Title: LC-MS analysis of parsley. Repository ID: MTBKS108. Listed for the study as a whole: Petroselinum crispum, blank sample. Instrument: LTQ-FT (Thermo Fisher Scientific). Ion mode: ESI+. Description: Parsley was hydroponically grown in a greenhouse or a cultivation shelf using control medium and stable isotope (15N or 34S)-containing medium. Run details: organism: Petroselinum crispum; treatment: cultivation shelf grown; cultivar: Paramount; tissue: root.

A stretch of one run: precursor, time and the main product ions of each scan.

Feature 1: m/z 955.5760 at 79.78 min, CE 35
337.3759:5 338.4200:12 407.0087:4 419.4742:4 460.3594:9 461.3795:15 478.3066:100 479.3112:52 621.4335:3 660.8641:3 722.4296:8 826.6931:3 827.7604:3 939.4104:14

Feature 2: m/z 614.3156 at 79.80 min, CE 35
236.2491:23 281.1500:26 325.3440:30 428.4346:20 430.1409:21 463.0767:33 513.2869:27 541.2994:25 553.3039:21 578.3591:44 582.6911:23 595.4465:27 596.5168:100 597.4453:71

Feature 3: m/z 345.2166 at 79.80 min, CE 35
216.2207:7 256.2920:5 258.2583:14 286.1640:59 299.2852:51 300.2000:54 302.2940:7 303.2915:8 309.2607:6 310.2902:8 317.2834:10 326.2678:28 327.2434:36 328.3167:100

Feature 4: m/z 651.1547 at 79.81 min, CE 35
271.1853:100 403.1588:3 409.3436:6 433.0444:6 519.2582:68 561.3483:3 565.2263:6 589.4988:4 590.4504:3 606.4759:3 619.5544:3 631.1998:5 632.4967:8 633.4742:16

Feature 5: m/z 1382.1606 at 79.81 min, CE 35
951.4301:100 958.3737:38 1191.5908:34 1267.2634:43 1320.6603:53 1326.2017:68

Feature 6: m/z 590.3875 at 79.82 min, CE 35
272.3114:5 346.2885:3 402.3015:3 410.4373:16 428.4094:100 462.4702:3 531.5361:4 534.7509:4 545.5970:4 558.3047:4 571.3959:6 572.4005:18 573.6699:5 575.1256:3

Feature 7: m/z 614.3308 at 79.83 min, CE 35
423.0037:15 441.3323:15 508.8320:16 525.5748:27 553.4268:34 560.5728:15 564.9034:15 578.5993:16 581.4715:23 583.2111:17 585.3880:17 595.6100:100 596.4975:70 597.5371:18

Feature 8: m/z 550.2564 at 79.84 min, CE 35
403.3815:100 421.1622:7 475.3218:9 531.4349:3 532.3234:5

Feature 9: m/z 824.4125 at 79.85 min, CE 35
453.2690:8 481.4716:11 515.3896:8 591.5837:19 629.6552:9 677.4352:10 693.0919:14 695.2845:15 713.5009:9 731.6115:9 763.6940:13 788.4839:23 805.7302:37 806.4849:100

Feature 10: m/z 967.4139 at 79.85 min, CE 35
592.6383:100 605.9896:25 623.3486:28 704.4356:31 829.4529:26 876.7003:28 904.7471:27 905.6006:37 906.6362:42 910.8823:25 947.5886:27 948.5986:96 949.3232:31 950.4427:26

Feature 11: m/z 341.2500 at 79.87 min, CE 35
109.0835:2 121.0886:3 135.0193:3 149.0367:2 299.3233:3 305.2332:3 323.2836:100

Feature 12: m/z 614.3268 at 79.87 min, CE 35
351.1844:20 394.4683:21 475.9407:25 500.2122:26 533.1157:24 549.8466:30 553.2949:25 554.4203:26 568.1052:53 578.1520:34 591.2345:35 595.5619:92 596.3794:100 597.3510:58

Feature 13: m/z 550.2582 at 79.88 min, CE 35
368.1885:3 403.3004:100 421.3514:9 475.4442:8 531.5612:6 532.4038:7

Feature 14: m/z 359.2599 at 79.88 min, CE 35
106.1018:4 251.3139:5 256.2097:3 276.1733:3 300.2273:6 312.8795:3 314.3644:7 323.3586:5 324.3556:5 331.3663:3 340.4012:100 341.3562:86 342.2204:30

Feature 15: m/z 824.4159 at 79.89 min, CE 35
463.0364:6 524.6639:6 531.6411:13 591.5565:11 623.4988:6 659.1652:7 677.4431:30 679.7323:6 731.2908:9 748.4677:7 763.6114:8 788.3873:10 805.7300:36 806.4763:100

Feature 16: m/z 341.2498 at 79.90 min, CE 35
121.0628:3 135.0535:5 161.0823:3 217.1721:2 305.3251:3 323.2575:100

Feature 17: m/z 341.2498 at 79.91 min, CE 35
307.1564:3 325.3345:100

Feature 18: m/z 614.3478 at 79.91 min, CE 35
379.1220:34 409.1765:34 441.6506:31 471.4487:37 485.4532:27 521.6274:26 539.1458:30 553.2039:53 553.9737:39 581.7898:55 582.8454:44 595.6337:99 596.3502:100 597.5961:46

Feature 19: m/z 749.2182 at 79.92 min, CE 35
361.2571:11 365.2407:7 371.1811:24 379.0789:4 393.2338:36 555.1924:100 585.6877:2 587.5511:2 648.6777:3 688.9657:3 705.3033:44 730.7188:4 731.6120:9

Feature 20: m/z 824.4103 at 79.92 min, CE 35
274.1537:8 470.3417:7 591.9316:6 676.3138:6 677.3630:20 694.5599:10 695.3978:6 727.8598:6 759.6965:8 763.0057:6 788.4151:25 793.9422:6 805.7275:31 806.5542:100

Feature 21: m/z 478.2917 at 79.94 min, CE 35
263.2806:5 337.2818:84 413.1826:2 417.2037:5 460.2589:100

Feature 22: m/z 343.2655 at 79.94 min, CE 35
307.2247:3 325.3284:100

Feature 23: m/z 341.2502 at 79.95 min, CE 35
120.9687:3 135.1339:3 146.9272:2 149.1093:2 161.0619:3 217.1074:2 245.2612:2 299.0851:2 305.3516:3 323.3009:100

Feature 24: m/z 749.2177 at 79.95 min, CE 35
339.1709:2 361.2097:11 365.1632:7 371.3054:24 379.2687:2 393.1363:38 511.3472:3 555.2180:100 648.5447:2 705.3113:28 731.5483:3

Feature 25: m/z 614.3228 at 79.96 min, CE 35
209.1694:12 383.4158:21 413.9749:20 443.5095:14 460.2419:33 486.8705:12 540.7106:41 559.4615:13 560.7458:13 568.8116:12 595.2299:80 596.4927:100 597.3605:16 604.8101:15

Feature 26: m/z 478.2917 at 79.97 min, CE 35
263.2254:6 337.3500:84 413.5082:2 417.2942:4 460.2648:100

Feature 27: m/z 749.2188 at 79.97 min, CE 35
361.2723:14 365.1791:6 371.2613:26 379.3569:4 393.1381:38 511.4606:2 555.2404:100 704.7278:3 705.4400:41 730.4261:3 731.5043:5

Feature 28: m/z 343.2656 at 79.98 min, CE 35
307.2210:4 325.3186:100

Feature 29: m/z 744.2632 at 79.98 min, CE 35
393.3372:16 536.3328:16 549.5087:20 612.9662:18 684.3303:28 685.5828:20 686.4639:26 699.7018:19 707.5861:21 708.5881:22 709.4982:20 725.6042:100 726.5437:55 727.3718:24

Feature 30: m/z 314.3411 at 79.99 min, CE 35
296.3608:100

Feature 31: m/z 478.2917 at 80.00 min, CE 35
263.3304:3 337.3708:86 413.4360:2 417.2559:5 460.2584:100

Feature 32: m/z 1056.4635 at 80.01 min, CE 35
343.3758:6 404.3367:6 473.3724:8 491.3131:6 599.3918:14 617.4560:13 635.3104:9 746.5259:18 764.4896:23 891.4700:14 909.5037:27 994.6750:9 1020.5813:20 1038.4731:100

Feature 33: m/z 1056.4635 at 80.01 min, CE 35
404.2878:7 599.4296:8 617.2969:15 635.2365:8 746.4560:23 764.3794:27 765.3383:7 891.4839:14 909.4271:23 927.4012:13 994.6473:6 1020.4636:17 1038.5315:100 1039.6467:24

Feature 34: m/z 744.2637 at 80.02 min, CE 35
435.9715:15 613.4678:13 615.4771:15 627.9242:14 684.6463:13 685.7146:35 705.7111:15 708.4840:47 709.4492:21 712.6215:20 724.8231:37 725.6287:100 726.5966:67 728.1930:24

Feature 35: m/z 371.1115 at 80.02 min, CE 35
116.9464:4 145.0583:22 150.9644:45 175.0562:3 176.9800:100 219.1328:3 327.8787:2 343.1724:2 352.2824:5 353.2857:9 355.2343:5

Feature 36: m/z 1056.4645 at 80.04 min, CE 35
404.1286:9 473.3055:8 599.3938:6 617.3678:21 635.3373:6 746.3497:17 764.3883:29 891.6168:14 908.9486:7 909.6224:22 927.3750:13 1020.5614:16 1037.7651:12 1038.6118:100

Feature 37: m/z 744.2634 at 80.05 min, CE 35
541.4432:15 581.5677:13 612.2601:14 665.6442:19 682.8360:15 683.7128:16 699.6013:12 708.3658:30 709.2213:29 709.9553:17 712.6910:22 722.5174:12 725.9453:100 726.7043:35

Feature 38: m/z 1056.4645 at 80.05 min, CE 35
343.2470:7 404.3651:7 599.3774:13 617.3706:19 635.2942:10 746.3268:20 764.4711:30 765.4251:6 891.5353:19 909.4961:25 927.3302:14 1020.6403:16 1038.5115:100 1039.5486:24

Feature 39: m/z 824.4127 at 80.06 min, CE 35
274.0857:18 531.4153:6 578.8226:6 615.8331:5 637.8895:5 677.3060:11 678.2909:7 695.3289:10 788.4253:7 789.7520:5 793.5770:16 806.3980:100 807.4479:47 808.5377:6

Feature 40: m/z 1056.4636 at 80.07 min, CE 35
404.2008:7 473.0633:10 599.3965:12 617.3060:16 635.2157:8 746.4839:18 763.8229:7 764.4233:25 891.5493:15 909.4683:20 927.5052:7 994.7085:7 1020.5913:22 1038.4292:100

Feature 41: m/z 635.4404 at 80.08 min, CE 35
195.0603:2 423.3550:2 617.5413:100

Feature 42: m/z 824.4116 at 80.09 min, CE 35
274.0334:22 481.4312:5 516.4800:6 531.4780:9 654.4737:6 677.3286:32 678.5308:7 732.3970:6 765.4451:5 781.6237:5 793.4684:8 805.7551:9 806.4122:100 807.5341:59

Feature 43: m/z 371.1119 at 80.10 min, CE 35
117.0092:4 122.9764:2 145.0424:22 150.9772:50 175.0324:4 176.9984:100 219.0086:2 283.3009:2 325.2752:2 352.3184:6 353.3232:10 355.0625:9

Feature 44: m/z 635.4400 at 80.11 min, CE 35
195.0397:2 617.5219:100

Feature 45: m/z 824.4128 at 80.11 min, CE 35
273.8983:9 409.2628:6 517.9105:8 531.4434:6 677.3005:27 695.3244:9 739.5628:8 749.9243:6 767.7912:7 781.1067:6 789.0048:7 793.4846:24 806.4149:100 807.5043:66

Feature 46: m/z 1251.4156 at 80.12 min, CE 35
519.5291:59 920.3778:34 958.6687:47 969.9768:59 974.4894:85 1112.8289:100 1129.8330:67 1136.8381:37 1176.1323:35 1233.5537:78 1236.1830:31

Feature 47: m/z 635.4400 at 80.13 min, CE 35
195.1944:2 617.5490:100 618.5568:43

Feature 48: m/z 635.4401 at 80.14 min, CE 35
195.1504:2 423.3781:2 585.6150:3 617.5275:100

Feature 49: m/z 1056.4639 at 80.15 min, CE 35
343.2611:7 404.3022:7 599.3778:14 617.3013:22 635.2510:9 746.4429:21 764.3214:28 891.5814:17 909.4973:26 927.2596:11 1020.5415:22 1021.4757:6 1038.5094:100 1039.5444:29

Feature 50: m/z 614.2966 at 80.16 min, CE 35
413.4376:17 425.4952:26 439.4118:17 483.4454:15 538.3948:13 539.7551:20 551.9673:13 554.3056:16 567.4501:15 568.2138:16 570.1481:16 577.5657:66 595.4667:100 596.5114:50

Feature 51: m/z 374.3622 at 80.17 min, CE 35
122.0195:5 326.3955:100 356.4339:47

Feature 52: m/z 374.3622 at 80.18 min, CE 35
117.9698:4 122.0094:13 294.3573:4 330.4073:2 338.4048:11 356.4055:100 357.1269:2

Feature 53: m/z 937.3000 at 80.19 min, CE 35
620.4836:20 694.5915:21 756.3747:33 795.7828:22 799.1935:22 808.0228:59 835.7797:24 837.6151:28 864.7347:46 891.4105:19 900.0984:20 905.7156:41 918.5595:100 919.4140:70

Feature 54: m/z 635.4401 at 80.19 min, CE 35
195.0612:3 617.5778:100 618.5417:44

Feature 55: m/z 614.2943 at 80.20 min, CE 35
395.1381:10 409.3528:11 425.3680:14 535.7198:13 538.5838:27 539.6603:28 540.5689:12 552.7834:13 567.5991:18 577.5726:45 578.5234:10 584.8308:9 595.6530:100 596.6933:36

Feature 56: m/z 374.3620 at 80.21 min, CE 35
122.1002:6 326.3959:100 338.3955:4 356.4115:54

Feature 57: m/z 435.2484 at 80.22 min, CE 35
239.0966:3 267.0850:3 289.2913:4 306.2715:7 340.3594:2 358.2747:3 375.3778:2 386.2621:10 390.2854:3 399.2976:7 400.3290:4 403.3017:100 417.3080:26 418.3064:4

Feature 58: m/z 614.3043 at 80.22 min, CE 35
383.2303:18 425.3705:13 443.4115:16 455.3632:17 467.2983:14 509.5067:14 538.6641:15 539.5919:24 540.8301:13 553.3520:14 577.3925:27 578.6042:14 595.4950:100 596.5275:70

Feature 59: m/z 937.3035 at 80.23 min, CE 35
391.4701:46 685.6465:39 780.7316:81 791.4914:33 799.4796:28 807.3439:58 808.2077:42 827.7373:29 864.6859:65 865.8578:36 890.1668:60 892.6854:28 918.3690:100 919.2516:62

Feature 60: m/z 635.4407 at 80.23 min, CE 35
195.2108:2 424.9097:2 617.5388:100 618.5342:37

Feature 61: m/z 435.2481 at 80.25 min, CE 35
239.2209:5 267.1077:5 274.2122:2 289.2943:3 306.3337:5 385.4391:2 386.3068:8 389.1742:3 390.2910:3 399.3181:8 400.2472:6 403.2983:100 417.2065:36 418.3022:5

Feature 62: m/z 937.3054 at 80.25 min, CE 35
401.3117:26 555.3442:26 591.5458:31 637.7692:27 758.5641:39 799.4810:73 817.1783:49 864.6931:97 865.3743:31 875.8471:26 888.4088:28 893.0045:44 918.7166:71 919.6370:100

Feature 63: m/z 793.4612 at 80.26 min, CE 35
409.3126:14 439.4636:9 761.5414:100

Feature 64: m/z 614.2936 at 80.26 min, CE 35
381.3192:9 458.2092:9 521.5948:7 538.4058:16 539.5451:31 553.5866:12 567.7233:9 577.1285:10 577.8220:21 578.6751:18 584.1401:13 595.5135:100 596.5696:41 597.4727:11

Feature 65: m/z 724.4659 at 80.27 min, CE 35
479.4607:4 482.9933:2 498.4620:100 650.6235:2 662.6393:2 705.6192:5 706.5554:4

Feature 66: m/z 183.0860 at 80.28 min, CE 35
68.9325:4 99.0702:3 111.0637:3 123.0752:4 128.9705:10 142.0191:9 146.9889:62 164.9720:100

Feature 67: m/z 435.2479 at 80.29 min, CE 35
156.1115:2 239.1452:4 267.1666:6 274.1559:2 386.3412:8 390.3431:3 399.2904:9 400.3722:6 403.3725:100 416.2567:3 417.2840:37 418.2826:4

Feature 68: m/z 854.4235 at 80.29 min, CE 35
529.6071:4 547.0074:5 547.6617:7 553.3528:3 675.3341:6 693.6815:32 707.5518:19 708.7744:3 725.3771:23 761.3660:4 779.5425:10 804.6216:3 822.5341:3 836.4360:100

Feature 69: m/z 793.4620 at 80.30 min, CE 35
407.3525:2 409.2852:23 439.3856:9 761.4650:100 762.1392:2

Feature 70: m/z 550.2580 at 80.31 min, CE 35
179.0652:2 403.2704:100 421.1962:9 475.3927:9 531.7095:3 532.4622:6

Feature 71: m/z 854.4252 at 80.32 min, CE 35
547.4719:12 622.2540:3 675.5544:3 693.0337:3 693.6487:24 707.4163:9 725.3278:22 779.4742:6 822.4575:3 835.7147:9 836.4931:100

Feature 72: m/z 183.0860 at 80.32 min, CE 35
69.0060:4 98.9840:3 111.0596:4 123.1152:3 129.0511:11 141.9825:10 147.0105:58 164.9977:100

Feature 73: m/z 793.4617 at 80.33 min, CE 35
283.2971:2 407.6634:3 409.3093:30 423.3525:6 439.3509:13 761.5745:100 775.5752:4

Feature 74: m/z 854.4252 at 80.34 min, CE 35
547.3920:12 675.6151:5 693.5979:23 694.5921:9 707.3611:13 708.5190:6 725.3472:17 726.4522:8 761.6330:3 779.5341:8 780.5930:5 823.2833:3 836.5110:100 837.6421:36

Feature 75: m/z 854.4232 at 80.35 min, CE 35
505.4597:3 547.4607:8 675.5848:2 693.6026:26 707.5408:9 725.4963:22 761.2064:2 779.1407:4 779.7421:6 821.8698:3 836.4518:100

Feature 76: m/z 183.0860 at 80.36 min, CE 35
68.9844:4 98.9753:3 111.0027:3 123.0268:3 129.0173:9 146.9672:61 155.0485:2 164.9874:100

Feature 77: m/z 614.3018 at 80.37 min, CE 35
351.0283:8 398.8080:8 425.3718:13 484.0358:7 525.4606:8 538.4496:12 539.6717:11 553.4197:16 567.5428:8 577.6141:30 578.7208:9 595.5589:100 596.5946:47 605.0374:9

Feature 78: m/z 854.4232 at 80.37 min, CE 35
547.3735:14 548.5392:4 622.4464:3 693.4650:22 694.5364:9 707.4233:9 708.5185:9 725.3553:21 726.4540:9 779.5257:8 780.5430:4 822.3137:4 836.5125:100 837.5676:43

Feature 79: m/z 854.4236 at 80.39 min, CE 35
547.3864:12 548.4197:5 675.4424:3 693.5660:27 694.6192:14 707.5530:11 708.5145:6 725.2981:21 726.3966:8 779.5352:8 780.6805:6 822.5228:2 836.5477:100 837.5685:39

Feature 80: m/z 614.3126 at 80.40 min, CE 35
277.2532:3 467.4407:3 483.3848:4 537.3349:5 539.4040:12 540.1469:8 548.9241:3 567.7818:6 577.5129:15 578.4161:4 595.5478:100 596.4838:22 597.2482:3 605.0168:6

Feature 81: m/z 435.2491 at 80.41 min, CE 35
209.0928:2 239.0804:3 308.1974:3 391.4060:5 405.2431:100 418.4838:8 419.3379:11 420.3195:3

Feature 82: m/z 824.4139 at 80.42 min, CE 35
315.3113:10 499.5175:15 533.5135:12 641.5735:16 659.4274:15 676.7701:10 677.6751:24 695.3716:20 765.5169:12 770.8412:11 788.3797:32 805.5787:31 806.5555:100 807.5544:13

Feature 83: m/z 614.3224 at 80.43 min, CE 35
401.9105:6 451.0458:5 485.4897:7 538.8300:5 539.6906:15 540.5090:8 541.6689:7 567.7004:13 577.5347:19 578.5993:6 582.5443:7 595.5161:100 596.3548:39 596.9764:15

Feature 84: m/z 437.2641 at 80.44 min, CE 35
209.1465:3 239.1881:3 308.3491:2 387.3576:3 391.2722:6 401.4192:2 405.2997:100 418.3414:6 419.3015:11 420.3001:2

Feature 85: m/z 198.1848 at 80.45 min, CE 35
68.9336:67 81.0395:58 83.0567:100 93.0407:39 94.9484:60 97.0437:94 100.0673:33 107.0360:64 111.0705:50 114.0471:24 121.0003:70 125.0403:26 128.1226:28 180.0838:32

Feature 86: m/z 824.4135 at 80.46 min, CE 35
443.1588:8 487.4856:23 533.3848:8 561.6114:7 581.7114:14 640.9353:8 668.5889:7 677.5331:9 695.1686:15 769.7609:15 770.7899:9 788.5132:9 805.8962:67 806.5943:100

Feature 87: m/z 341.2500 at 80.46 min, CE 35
121.0816:4 135.0798:3 149.1295:2 231.1977:2 245.2072:2 247.3020:6 323.3221:100

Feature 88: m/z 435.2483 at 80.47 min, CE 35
308.3816:2 391.3094:7 401.2755:2 405.3491:100 418.3022:7 419.2967:12 420.3248:2

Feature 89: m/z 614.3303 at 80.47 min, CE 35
300.3095:4 420.3210:4 423.4156:6 467.5204:5 539.4971:9 540.4766:6 567.6168:5 568.6102:5 577.5421:14 578.5298:8 579.2675:3 595.4788:100 596.3823:36 606.1558:4

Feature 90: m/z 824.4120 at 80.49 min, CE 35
363.2407:7 480.3096:6 513.4498:13 517.4753:8 581.2858:7 613.3564:11 659.5725:12 677.4819:7 695.4175:15 760.8050:14 778.0512:11 788.3896:45 805.2806:31 806.4095:100

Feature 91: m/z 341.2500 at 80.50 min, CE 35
121.0754:3 135.1106:4 149.0116:2 161.0790:2 245.2782:2 247.2960:5 323.3057:100 341.2531:2
